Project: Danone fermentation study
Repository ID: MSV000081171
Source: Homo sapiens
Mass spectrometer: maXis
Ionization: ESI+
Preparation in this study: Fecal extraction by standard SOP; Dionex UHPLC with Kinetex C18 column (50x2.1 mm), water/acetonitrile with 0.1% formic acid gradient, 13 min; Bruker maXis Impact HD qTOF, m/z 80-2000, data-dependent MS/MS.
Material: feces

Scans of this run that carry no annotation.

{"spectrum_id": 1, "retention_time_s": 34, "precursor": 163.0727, "peakList": {"163.0756": 839,"153.0152": 102,"150.0537": 77,"148.0811": 71,"141.9805": 71,"139.9751": 77,"123.0807": 65,"120.0775": 102,"117.9778": 92,"105.9311": 74,"105.0334": 999,"103.0577": 111,"99.0763": 49}}

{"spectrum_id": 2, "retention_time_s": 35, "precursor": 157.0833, "peakList": {"157.0840": 999,"144.9985": 55,"144.0318": 63,"142.0418": 76,"141.9979": 65,"140.0077": 53,"139.0762": 97,"136.0370": 51,"135.9432": 65,"125.0676": 58,"122.0134": 58,"120.0304": 65,"106.9918": 56,"78.9966": 51}}

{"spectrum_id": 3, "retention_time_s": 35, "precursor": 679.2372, "peakList": {"367.1413": 58,"366.1353": 176,"365.1360": 999,"338.1071": 145,"337.1039": 759}}

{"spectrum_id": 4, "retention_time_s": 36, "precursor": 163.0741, "peakList": {"163.0741": 999,"151.0707": 64,"146.0595": 100,"145.0815": 61,"139.9803": 51,"139.0373": 120,"131.0360": 59,"129.0670": 51,"124.9346": 49,"117.9823": 133,"117.0559": 66,"106.0335": 69,"105.0340": 544,"97.9875": 66}}

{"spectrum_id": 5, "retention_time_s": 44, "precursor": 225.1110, "peakList": {"225.1079": 999,"207.0794": 72,"206.0792": 89,"201.9290": 86,"190.9616": 72,"183.9176": 69,"174.0422": 69,"159.0685": 103,"148.9845": 83,"137.0223": 89,"126.0531": 97,"126.0376": 69,"121.0301": 115,"105.0285": 86}}

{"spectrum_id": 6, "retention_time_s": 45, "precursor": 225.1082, "peakList": {"225.1107": 999,"206.0799": 128,"201.0680": 54,"182.9936": 69,"182.1612": 108,"166.0165": 61,"152.0645": 65,"149.0597": 130,"145.0345": 56,"141.9597": 80,"129.0903": 54,"119.0868": 56,"105.0335": 126,"99.0429": 85}}

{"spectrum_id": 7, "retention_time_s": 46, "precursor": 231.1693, "peakList": {"231.1715": 696,"215.0201": 561,"213.0661": 326,"209.0636": 460,"197.0117": 943,"188.9850": 359,"172.1329": 281,"170.9886": 281,"163.0734": 314,"149.0626": 303,"131.9746": 326,"86.0947": 999,"85.0505": 404,"75.9536": 314}}

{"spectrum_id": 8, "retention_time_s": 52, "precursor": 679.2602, "peakList": {"366.1398": 203,"365.1348": 999,"338.1073": 148,"337.1035": 523}}

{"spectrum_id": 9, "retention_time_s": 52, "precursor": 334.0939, "peakList": {"334.0981": 46,"150.0638": 110,"149.0593": 999,"105.0344": 69}}

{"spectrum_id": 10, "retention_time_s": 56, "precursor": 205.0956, "peakList": {"205.0936": 138,"189.0595": 84,"188.0725": 999,"187.8623": 90,"187.0744": 102,"159.0932": 185,"158.1120": 90,"146.0619": 323,"144.0782": 114,"143.1028": 170,"142.0568": 108,"132.0806": 99,"130.0673": 84,"106.9893": 87}}

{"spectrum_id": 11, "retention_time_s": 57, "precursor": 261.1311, "peakList": {"261.1277": 999,"259.1281": 44,"251.0983": 44,"242.0825": 51,"223.0237": 45,"199.0424": 54,"197.1011": 45,"183.1007": 81,"180.0905": 188,"171.0859": 45,"168.0209": 45,"143.1067": 325,"125.0941": 42,"85.0620": 45}}

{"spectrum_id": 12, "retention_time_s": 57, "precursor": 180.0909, "peakList": {"180.0894": 602,"177.2133": 106,"171.0837": 999,"170.0680": 137,"158.0252": 110,"153.0732": 106,"151.0718": 96,"145.0174": 96,"135.1221": 123,"135.0675": 116,"125.0955": 106,"123.0122": 96,"122.0191": 113,"121.0198": 92}}

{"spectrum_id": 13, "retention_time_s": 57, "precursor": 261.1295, "peakList": {"261.1271": 999,"243.0278": 53,"242.0592": 49,"217.0750": 89,"211.0665": 54,"180.0900": 534,"171.0821": 189,"163.0636": 45,"160.0742": 50,"151.0694": 52,"144.9940": 45,"143.1078": 158,"135.0641": 53,"125.0972": 46}}

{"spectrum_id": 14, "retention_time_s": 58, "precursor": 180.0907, "peakList": {"180.0889": 804,"171.0850": 999,"171.0593": 96,"162.0814": 172,"158.0236": 93,"157.0318": 104,"144.0592": 96,"143.1043": 144,"141.0217": 147,"137.0220": 96,"125.0952": 121,"118.0441": 155,"105.0729": 107,"97.0634": 113}}

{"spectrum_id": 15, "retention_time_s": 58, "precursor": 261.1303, "peakList": {"261.1320": 999,"217.0733": 147,"216.0842": 46,"215.0426": 58,"199.0616": 91,"191.0603": 77,"180.0901": 644,"171.0871": 350,"162.0818": 133,"143.1051": 214,"125.0964": 97,"108.9593": 46,"102.0582": 53,"85.0630": 43}}

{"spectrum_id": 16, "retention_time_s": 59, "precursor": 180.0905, "peakList": {"180.0904": 999,"178.1062": 50,"171.0857": 652,"167.0848": 41,"162.0807": 58,"159.0791": 67,"143.1095": 56,"137.8168": 69,"136.9299": 37,"136.0283": 44,"118.0471": 41,"107.0866": 36,"105.0356": 41,"83.0503": 37}}

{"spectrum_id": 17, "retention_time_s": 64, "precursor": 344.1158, "peakList": {"183.1008": 107,"164.0844": 66,"163.0753": 999,"106.0325": 57,"105.0339": 194}}

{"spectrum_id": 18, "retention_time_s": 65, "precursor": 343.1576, "peakList": {"267.9781": 41,"237.0560": 50,"183.0995": 191,"181.0796": 60,"164.0802": 169,"163.0753": 999,"105.0330": 268}}

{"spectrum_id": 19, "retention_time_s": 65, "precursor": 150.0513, "peakList": {"148.0165": 98,"143.0316": 108,"132.0002": 101,"117.0373": 78,"109.0427": 74,"106.0372": 257,"105.0329": 999,"95.0475": 189,"84.9610": 71,"77.0290": 125}}

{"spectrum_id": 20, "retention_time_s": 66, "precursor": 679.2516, "peakList": {"366.1436": 188,"365.1375": 999,"338.1070": 87,"337.1043": 436}}

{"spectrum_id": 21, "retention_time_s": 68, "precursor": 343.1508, "peakList": {"324.1359": 44,"285.0692": 47,"237.0559": 165,"205.0390": 55,"183.1015": 53,"181.0827": 64,"164.0792": 132,"163.0761": 999,"105.0321": 274}}

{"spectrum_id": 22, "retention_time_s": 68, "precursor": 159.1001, "peakList": {"159.1023": 85,"141.0914": 999,"134.9818": 88,"131.9738": 94,"125.0021": 68,"123.0796": 80,"117.9270": 77,"113.9618": 63,"113.0958": 60,"109.0627": 60,"106.9922": 60,"99.0823": 71,"97.0642": 350,"95.0868": 60}}

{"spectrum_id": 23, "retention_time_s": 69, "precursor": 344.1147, "peakList": {"239.0626": 45,"237.0591": 153,"205.0876": 45,"164.0771": 68,"163.0751": 999,"163.0510": 53,"105.0344": 202}}

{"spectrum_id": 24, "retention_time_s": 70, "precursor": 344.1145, "peakList": {"326.1030": 44,"237.0604": 368,"195.0632": 40,"183.0990": 43,"179.0221": 41,"164.0775": 89,"163.0751": 999,"163.0408": 69,"105.0326": 353}}

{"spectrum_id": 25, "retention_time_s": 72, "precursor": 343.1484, "peakList": {"326.1095": 54,"237.0576": 160,"181.0892": 41,"164.0810": 81,"163.0744": 999,"106.0378": 60,"105.0352": 249}}

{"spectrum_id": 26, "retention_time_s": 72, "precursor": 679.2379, "peakList": {"366.1400": 274,"365.1347": 999,"338.1090": 116,"337.1041": 573}}

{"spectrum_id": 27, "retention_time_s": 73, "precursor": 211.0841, "peakList": {"201.0460": 73,"196.0561": 59,"192.0369": 67,"191.0436": 59,"186.9652": 50,"180.0683": 65,"176.1561": 48,"169.0517": 50,"167.0246": 86,"150.0652": 138,"149.0611": 999,"149.0349": 101,"144.9926": 50,"105.0318": 521}}

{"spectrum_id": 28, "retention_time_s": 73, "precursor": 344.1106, "peakList": {"314.1009": 42,"238.0659": 79,"237.0583": 203,"207.0025": 45,"194.9840": 45,"168.9915": 44,"164.0776": 190,"163.0753": 999,"149.0586": 46,"106.0355": 49,"105.0346": 197,"102.0845": 75}}

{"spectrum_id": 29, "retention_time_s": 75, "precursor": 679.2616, "peakList": {"367.1321": 42,"366.1309": 168,"365.1361": 999,"338.1126": 71,"337.1056": 563}}

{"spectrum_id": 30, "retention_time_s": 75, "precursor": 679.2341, "peakList": {"367.1267": 41,"366.1427": 167,"365.1354": 999,"365.0464": 60,"338.1036": 80,"337.1058": 602}}

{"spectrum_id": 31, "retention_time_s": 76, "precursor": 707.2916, "peakList": {"568.9286": 79,"495.0190": 82,"475.0189": 104,"473.9024": 88,"440.0403": 94,"434.3549": 94,"430.5210": 94,"402.4386": 110,"366.1335": 145,"365.1341": 999,"351.9361": 107,"337.0970": 94,"221.0069": 116,"164.0757": 97}}

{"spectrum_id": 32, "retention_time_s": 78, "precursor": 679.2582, "peakList": {"366.1400": 177,"365.1355": 999,"338.1083": 47,"337.1039": 594}}

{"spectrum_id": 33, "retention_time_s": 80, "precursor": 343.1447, "peakList": {"326.1060": 41,"238.0614": 48,"237.0556": 102,"204.0208": 45,"164.0781": 58,"163.0751": 999,"105.0330": 237}}

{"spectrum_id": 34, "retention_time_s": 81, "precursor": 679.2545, "peakList": {"462.1129": 40,"367.1446": 74,"366.1392": 324,"365.1349": 999,"338.1094": 146,"337.1060": 430}}

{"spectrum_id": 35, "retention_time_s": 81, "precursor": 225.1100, "peakList": {"225.1083": 999,"214.0820": 61,"210.0416": 90,"203.0560": 70,"190.9643": 63,"184.9923": 117,"184.9697": 117,"157.0621": 110,"151.1095": 63,"149.0590": 74,"141.0040": 58,"136.9189": 67,"126.0581": 137,"105.0343": 135}}

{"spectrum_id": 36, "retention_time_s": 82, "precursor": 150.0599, "peakList": {"150.0582": 264,"131.9987": 69,"129.0354": 92,"129.0159": 65,"128.0086": 49,"124.9941": 51,"108.0320": 49,"106.0373": 116,"105.0323": 999,"95.0464": 54}}

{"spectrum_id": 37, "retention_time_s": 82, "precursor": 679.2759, "peakList": {"367.1419": 41,"366.1386": 309,"365.1353": 999,"338.1074": 154,"337.1034": 476}}

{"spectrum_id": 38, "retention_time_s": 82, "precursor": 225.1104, "peakList": {"225.1101": 999,"216.9720": 75,"209.0783": 81,"201.9747": 103,"190.9608": 78,"184.9682": 88,"182.9891": 75,"152.0686": 97,"144.0741": 75,"126.0534": 141,"123.0794": 97,"109.1004": 97,"104.9243": 72,"99.0788": 88}}

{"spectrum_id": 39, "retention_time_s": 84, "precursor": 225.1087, "peakList": {"225.1086": 999,"202.9301": 85,"184.9691": 110,"168.0991": 63,"159.9646": 60,"152.9920": 93,"147.0473": 74,"143.0418": 107,"135.9355": 69,"127.1086": 82,"121.0306": 71,"117.9803": 60,"111.0848": 63,"107.0875": 77}}

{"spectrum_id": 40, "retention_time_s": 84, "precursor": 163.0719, "peakList": {"163.0740": 999,"142.0317": 101,"139.9840": 93,"139.0507": 149,"137.0935": 77,"105.0325": 394}}

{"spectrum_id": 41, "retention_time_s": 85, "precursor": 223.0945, "peakList": {"223.0932": 999,"221.0627": 77,"210.0289": 80,"207.1243": 83,"199.0095": 71,"180.1234": 71,"169.1141": 74,"163.1454": 77,"163.0758": 91,"149.0509": 74,"142.9524": 71,"141.9538": 160,"135.0048": 88,"86.0970": 94}}

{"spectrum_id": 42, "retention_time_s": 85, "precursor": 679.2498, "peakList": {"367.1461": 82,"366.1403": 310,"365.1346": 999,"338.1072": 131,"337.1041": 669}}

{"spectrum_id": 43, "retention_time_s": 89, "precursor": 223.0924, "peakList": {"223.0936": 999,"215.0300": 43,"213.9716": 45,"212.1454": 36,"205.0514": 41,"172.9540": 38,"155.0517": 41,"154.9205": 43,"145.0091": 41,"142.9783": 59,"134.9412": 36,"113.9632": 48,"105.0318": 50,"103.0398": 35}}

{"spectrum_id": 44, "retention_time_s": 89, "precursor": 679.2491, "peakList": {"366.1393": 139,"365.1379": 999,"338.1082": 82,"337.1031": 439}}

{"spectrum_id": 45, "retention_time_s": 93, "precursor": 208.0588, "peakList": {"208.0611": 128,"203.0611": 47,"198.0911": 81,"190.0500": 288,"179.0015": 66,"163.0597": 79,"162.0868": 54,"162.0536": 999,"144.0441": 110,"140.0406": 44,"125.0915": 44,"124.0871": 61,"105.0026": 44,"78.0774": 49}}

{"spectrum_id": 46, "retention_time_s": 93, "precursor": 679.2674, "peakList": {"367.1438": 63,"366.1377": 190,"365.1356": 999,"339.1105": 53,"338.1073": 97,"337.1058": 413}}

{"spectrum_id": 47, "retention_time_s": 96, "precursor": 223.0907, "peakList": {"223.0934": 999,"215.0180": 38,"207.0458": 41,"205.0835": 41,"200.9746": 53,"190.0176": 34,"189.9597": 34,"184.9733": 30,"159.9664": 59,"150.1132": 41,"139.0544": 35,"119.0223": 37,"105.0383": 42,"81.0661": 31}}

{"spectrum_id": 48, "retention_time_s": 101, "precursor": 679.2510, "peakList": {"367.1487": 47,"366.1411": 267,"365.1361": 999,"338.1092": 59,"337.1043": 479}}

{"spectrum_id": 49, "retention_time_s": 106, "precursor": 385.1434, "peakList": {"385.1478": 992,"326.1084": 629,"314.1079": 301,"238.0612": 306,"237.0570": 999,"227.0719": 210,"225.0576": 334,"222.1152": 140,"221.1066": 132,"205.0830": 134,"194.0384": 399,"181.0864": 549,"179.0177": 261,"174.0162": 132}}

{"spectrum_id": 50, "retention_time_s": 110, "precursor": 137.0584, "peakList": {"137.0585": 999,"122.0355": 102,"122.0097": 64,"107.0493": 82,"79.0548": 73}}

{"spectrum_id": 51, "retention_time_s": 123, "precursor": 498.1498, "peakList": {"498.1503": 999,"453.1329": 94,"337.1038": 88,"317.1211": 170,"281.0956": 169,"268.0672": 89,"228.0962": 94,"227.0894": 118,"209.0810": 210,"197.0774": 90,"186.0847": 126,"185.0807": 932,"153.0522": 201,"133.0490": 176}}

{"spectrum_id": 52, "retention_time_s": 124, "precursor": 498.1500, "peakList": {"498.1502": 528,"347.1379": 53,"317.1252": 86,"317.0841": 80,"281.1091": 107,"227.0921": 105,"209.0811": 99,"197.0831": 72,"186.0844": 75,"185.0813": 999,"170.0583": 112,"153.0548": 131,"133.0491": 98,"115.0414": 121}}

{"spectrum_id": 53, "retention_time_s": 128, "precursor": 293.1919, "peakList": {"293.1918": 999,"275.1392": 75,"256.1853": 68,"254.0590": 68,"237.1678": 75,"203.1061": 104,"202.1075": 247,"193.1380": 674,"176.9971": 66,"145.0490": 309,"123.1176": 100,"121.1077": 68,"102.0933": 370,"95.0843": 64}}

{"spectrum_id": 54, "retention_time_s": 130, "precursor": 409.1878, "peakList": {"407.1887": 390,"391.2035": 999,"367.0618": 402,"307.0831": 402,"272.1035": 329,"250.1485": 329,"232.0916": 353,"225.9577": 365,"221.0871": 378,"199.0962": 390,"192.9144": 341,"163.0571": 402,"136.0368": 317,"83.0865": 317}}

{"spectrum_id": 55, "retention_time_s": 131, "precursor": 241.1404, "peakList": {"241.1406": 999,"211.0147": 52,"207.1007": 53,"204.0544": 75,"195.0892": 69,"176.0468": 50,"175.0821": 55,"164.0789": 78,"163.0741": 135,"126.0556": 60,"105.0367": 50,"86.0974": 55,"85.0302": 52,"84.9659": 73}}

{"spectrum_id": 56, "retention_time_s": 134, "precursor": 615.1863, "peakList": {"338.1047": 189,"337.1043": 999,"301.0713": 133}}

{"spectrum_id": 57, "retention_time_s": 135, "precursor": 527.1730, "peakList": {"527.1738": 999,"525.1680": 88,"465.1749": 81,"439.0717": 65,"405.9640": 86,"355.1099": 66,"338.3567": 61,"338.0906": 122,"337.0984": 135,"329.0953": 100,"311.1165": 65,"195.0526": 66,"183.0913": 65,"105.0322": 63}}

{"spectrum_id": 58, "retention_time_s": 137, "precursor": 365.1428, "peakList": {"363.1561": 434,"355.0719": 637,"347.1203": 999,"332.1974": 478,"300.0644": 507,"297.0432": 478,"262.9284": 449,"231.0726": 434,"227.0904": 463,"222.0638": 753,"208.0281": 550,"198.1003": 695,"191.0450": 492,"161.0862": 463}}

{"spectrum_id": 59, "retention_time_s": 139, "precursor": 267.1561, "peakList": {"267.1549": 999,"256.0586": 63,"249.1120": 470,"223.1395": 79,"219.1098": 61,"217.0245": 79,"204.0854": 61,"187.0772": 99,"180.0083": 57,"161.0615": 61,"149.0055": 73,"139.0365": 61,"129.0702": 101,"93.0715": 57}}

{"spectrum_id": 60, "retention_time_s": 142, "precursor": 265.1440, "peakList": {"219.1038": 772,"217.0847": 999,"213.1185": 863,"207.1015": 749,"203.0701": 931,"197.0635": 795,"197.0167": 954,"195.0099": 682,"173.0606": 795,"154.9390": 727,"124.9876": 682,"105.0717": 908,"105.0287": 659,"84.9602": 772}}

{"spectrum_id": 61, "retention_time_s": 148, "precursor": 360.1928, "peakList": {"360.1920": 624,"343.1502": 95,"245.1299": 453,"245.1058": 104,"229.1213": 93,"217.1314": 235,"213.1238": 418,"164.0784": 166,"163.0745": 999,"162.0651": 104,"159.0820": 130,"120.0793": 441,"116.0715": 173,"105.0337": 292}}

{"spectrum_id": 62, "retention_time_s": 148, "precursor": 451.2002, "peakList": {"433.2107": 561,"431.1764": 780,"407.0495": 698,"363.1570": 616,"347.1553": 589,"283.0912": 630,"243.0849": 575,"243.0216": 862,"239.1333": 725,"233.0771": 780,"207.0610": 712,"181.0853": 999,"167.0710": 575,"147.0795": 767}}

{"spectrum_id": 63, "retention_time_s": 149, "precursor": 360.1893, "peakList": {"360.1883": 320,"358.1985": 106,"253.1730": 112,"245.1251": 382,"223.1736": 106,"217.1313": 245,"213.1224": 819,"165.0579": 123,"163.0750": 999,"137.9068": 140,"133.0866": 119,"120.0805": 286,"117.0709": 126,"105.0332": 334}}

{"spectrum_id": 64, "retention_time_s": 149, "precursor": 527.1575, "peakList": {"527.1569": 999,"388.1487": 143,"387.1258": 163,"371.1521": 129,"337.0920": 173,"281.1392": 329,"268.1641": 139,"265.1461": 212,"265.0785": 202,"249.0636": 120,"231.0547": 352,"213.0414": 335,"164.0487": 123,"147.0477": 153}}

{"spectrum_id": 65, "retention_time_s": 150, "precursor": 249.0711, "peakList": {"249.0723": 999,"241.1017": 124,"219.1251": 111,"219.0145": 90,"218.1231": 104,"215.0211": 93,"203.0371": 111,"173.0566": 207,"160.0573": 86,"157.0599": 97,"148.0638": 97,"135.0819": 152,"131.0524": 138,"107.0868": 86}}

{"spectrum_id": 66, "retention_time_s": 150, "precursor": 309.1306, "peakList": {"309.1273": 999,"307.1495": 85,"307.1065": 90,"291.1328": 83,"260.0518": 83,"240.0190": 79,"234.0835": 114,"205.0763": 142,"203.1046": 94,"202.1648": 77,"169.0423": 88,"149.0538": 73,"147.0200": 77,"143.1707": 75}}

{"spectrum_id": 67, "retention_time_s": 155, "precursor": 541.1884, "peakList": {"541.1912": 999,"539.2919": 64,"523.2765": 72,"507.4885": 80,"479.1888": 54,"380.8756": 70,"337.1049": 180,"329.0838": 132,"299.1251": 54,"299.0777": 51,"297.1436": 102,"235.0860": 49,"228.0400": 49,"181.0440": 59}}

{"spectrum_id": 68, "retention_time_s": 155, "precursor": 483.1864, "peakList": {"481.2637": 999,"481.2069": 58,"303.1218": 63,"207.0998": 57,"205.0890": 102}}

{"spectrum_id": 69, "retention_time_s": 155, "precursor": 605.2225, "peakList": {"605.2243": 589,"603.1509": 107,"602.1633": 94,"537.1379": 90,"463.1714": 94,"366.1403": 143,"365.1355": 999,"337.1288": 103,"337.1058": 96,"331.0370": 90,"293.1251": 85,"267.1545": 116,"261.1047": 101,"243.0207": 99}}

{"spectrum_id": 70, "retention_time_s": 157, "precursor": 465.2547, "peakList": {"465.2565": 999,"414.2526": 120,"413.7442": 167,"365.2270": 166,"320.1936": 177,"319.1965": 170,"302.1591": 182,"260.1388": 207,"215.1154": 135,"201.0697": 261,"199.1093": 123,"187.1206": 106,"173.0752": 292,"156.0460": 153}}

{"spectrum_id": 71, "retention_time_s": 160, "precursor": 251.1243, "peakList": {"251.1228": 999,"241.0468": 96,"217.1157": 56,"216.1430": 42,"207.1025": 63,"185.0388": 73,"171.1158": 49,"163.0756": 56,"162.0984": 52,"157.0139": 42,"134.9697": 56,"120.0841": 66,"116.0574": 52,"95.0527": 87}}

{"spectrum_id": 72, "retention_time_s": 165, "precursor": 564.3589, "peakList": {"564.3614": 999,"548.3345": 151,"547.3344": 890,"337.1031": 866,"326.0381": 135,"267.1228": 247,"252.1282": 138,"251.1250": 122,"250.1124": 157,"249.1125": 887,"221.1474": 149,"177.1118": 239,"133.0854": 306,"89.0589": 348}}

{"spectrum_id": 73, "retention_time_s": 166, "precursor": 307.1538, "peakList": {"305.1961": 491,"305.1315": 982,"299.1171": 508,"289.1292": 999,"283.0302": 458,"256.0222": 524,"227.0927": 491,"182.1033": 524,"182.0819": 737,"164.0665": 786,"164.0345": 524,"153.0595": 458,"121.0929": 491,"97.0680": 540}}

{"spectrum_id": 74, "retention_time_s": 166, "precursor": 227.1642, "peakList": {"227.1664": 520,"210.1599": 171,"209.1519": 999,"191.1415": 351,"173.1287": 197,"169.1215": 201,"151.1105": 639,"149.1327": 207,"149.0591": 197,"127.1114": 585,"127.0758": 120,"109.1000": 218,"107.0854": 164,"99.0802": 175}}

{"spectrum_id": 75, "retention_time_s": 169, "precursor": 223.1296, "peakList": {"223.1326": 999,"215.0246": 91,"212.0862": 42,"209.0442": 41,"208.0353": 43,"205.0979": 47,"199.0990": 38,"181.0127": 39,"176.9772": 39,"151.0698": 42,"145.0974": 38,"135.0811": 59,"124.0777": 39,"109.0286": 36}}

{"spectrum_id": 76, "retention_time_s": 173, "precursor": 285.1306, "peakList": {"285.1297": 999,"283.1503": 382,"275.1108": 177,"269.0802": 184,"267.2291": 126,"245.0406": 188,"209.0864": 150,"191.1042": 109,"169.1325": 112,"157.0746": 126,"155.1062": 116,"125.0595": 191,"101.0578": 188,"95.0872": 119}}

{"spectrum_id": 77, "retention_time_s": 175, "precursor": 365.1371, "peakList": {"365.1356": 999,"363.1597": 20,"300.8819": 18,"274.1483": 26,"251.1285": 16,"236.1390": 73,"218.1256": 52,"201.0835": 20,"197.1144": 25,"193.0849": 20,"184.9957": 16,"167.0662": 19,"163.0326": 19,"115.0733": 22}}

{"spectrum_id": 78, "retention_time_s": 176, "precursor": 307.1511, "peakList": {"307.1478": 999,"305.1328": 178,"299.0376": 70,"289.1382": 165,"288.1201": 80,"282.0378": 80,"247.0676": 75,"243.0622": 70,"201.0799": 75,"196.1398": 88,"191.0815": 90,"182.0786": 70,"135.0566": 70,"133.1016": 80}}

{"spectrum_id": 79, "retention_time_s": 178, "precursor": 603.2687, "peakList": {"433.1707": 81,"417.1681": 41,"416.1656": 225,"415.1636": 999,"263.0792": 390,"245.0697": 330,"227.0589": 196,"209.0482": 52,"181.0501": 100}}

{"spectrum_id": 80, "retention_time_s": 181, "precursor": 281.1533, "peakList": {"281.1556": 661,"269.0990": 122,"268.0967": 910,"207.0308": 113,"187.1098": 600,"185.0460": 111,"177.0071": 158,"161.0962": 137,"158.9923": 197,"147.0795": 386,"135.0792": 105,"133.0641": 835,"121.0634": 182,"107.0488": 999}}

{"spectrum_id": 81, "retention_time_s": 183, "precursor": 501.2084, "peakList": {"501.2130": 999,"499.3188": 47,"499.2088": 79,"493.7178": 43,"483.2119": 57,"402.7343": 43,"383.2672": 53,"273.0669": 45,"265.1429": 56,"252.8637": 41,"221.0455": 43,"152.0833": 40,"133.0595": 49,"126.0931": 71}}

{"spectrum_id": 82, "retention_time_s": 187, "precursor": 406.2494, "peakList": {"233.0767": 202,"230.0683": 190,"221.1386": 181,"199.1280": 106,"197.0109": 119,"177.1121": 490,"164.1034": 102,"155.0977": 377,"133.0845": 803,"124.0779": 198,"105.0328": 141,"102.0706": 119,"89.0592": 999,"80.0537": 322}}

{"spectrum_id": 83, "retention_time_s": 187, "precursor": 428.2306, "peakList": {"428.2299": 999,"426.2200": 74,"425.2199": 40,"417.7403": 31,"417.2364": 44,"285.0653": 30,"232.0730": 44,"230.0674": 68,"210.1167": 43,"188.1029": 54,"166.0914": 51,"149.0604": 42,"133.0874": 154,"89.0582": 103}}

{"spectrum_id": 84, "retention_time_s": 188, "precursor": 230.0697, "peakList": {"230.0699": 999,"225.0647": 46,"215.0223": 253,"207.0540": 49,"197.0126": 224,"181.0380": 42,"179.0011": 122,"163.0282": 65,"160.9924": 49,"150.0629": 158,"149.0591": 152,"145.0175": 25,"106.0350": 48,"105.0330": 627}}

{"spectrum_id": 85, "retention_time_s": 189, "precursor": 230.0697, "peakList": {"230.0699": 999,"225.0659": 60,"215.0222": 302,"207.0537": 90,"197.0118": 224,"181.0385": 57,"178.9996": 110,"163.0268": 76,"160.9892": 35,"150.0634": 99,"149.0598": 167,"106.0361": 72,"105.0328": 569}}

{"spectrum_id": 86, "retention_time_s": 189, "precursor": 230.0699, "peakList": {"230.0695": 999,"225.0605": 62,"215.0242": 300,"207.0523": 113,"197.0129": 275,"181.0363": 41,"179.0032": 139,"163.0275": 75,"160.9893": 52,"150.0639": 84,"149.0589": 179,"106.0386": 35,"105.0334": 688,"95.0474": 35}}

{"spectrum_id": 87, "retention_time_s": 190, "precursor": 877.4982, "peakList": {"877.4943": 999,"873.5834": 32,"713.2199": 26,"707.2560": 25,"595.1007": 38,"499.1033": 28,"491.1091": 42,"471.0371": 33,"403.1663": 24,"314.1122": 34,"303.1165": 26,"292.1010": 27,"242.1009": 26,"149.0594": 24}}

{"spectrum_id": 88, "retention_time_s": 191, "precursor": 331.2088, "peakList": {"331.2101": 999,"329.2265": 26,"329.1920": 119,"299.0928": 22,"260.1068": 26,"230.0696": 130,"217.0972": 35,"215.0218": 74,"210.0625": 21,"179.0018": 28,"150.0640": 52,"149.0601": 514,"105.0334": 29}}

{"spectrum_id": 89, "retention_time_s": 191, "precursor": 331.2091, "peakList": {"331.2095": 999,"329.1942": 51,"329.1445": 37,"230.0714": 65,"150.0616": 43,"149.0595": 758,"105.0329": 61}}

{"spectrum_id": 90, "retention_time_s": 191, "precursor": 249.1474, "peakList": {"249.1468": 999,"230.0706": 93,"226.0373": 96,"225.9440": 87,"215.0694": 102,"173.0613": 118,"163.0206": 84,"160.0737": 93,"157.0670": 87,"149.0664": 90,"131.0913": 87,"122.0583": 90,"97.0623": 84,"86.0053": 111}}

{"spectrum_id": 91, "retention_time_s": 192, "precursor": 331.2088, "peakList": {"331.2086": 739,"329.1911": 70,"297.2025": 48,"230.0736": 62,"149.0592": 999,"95.0477": 49}}
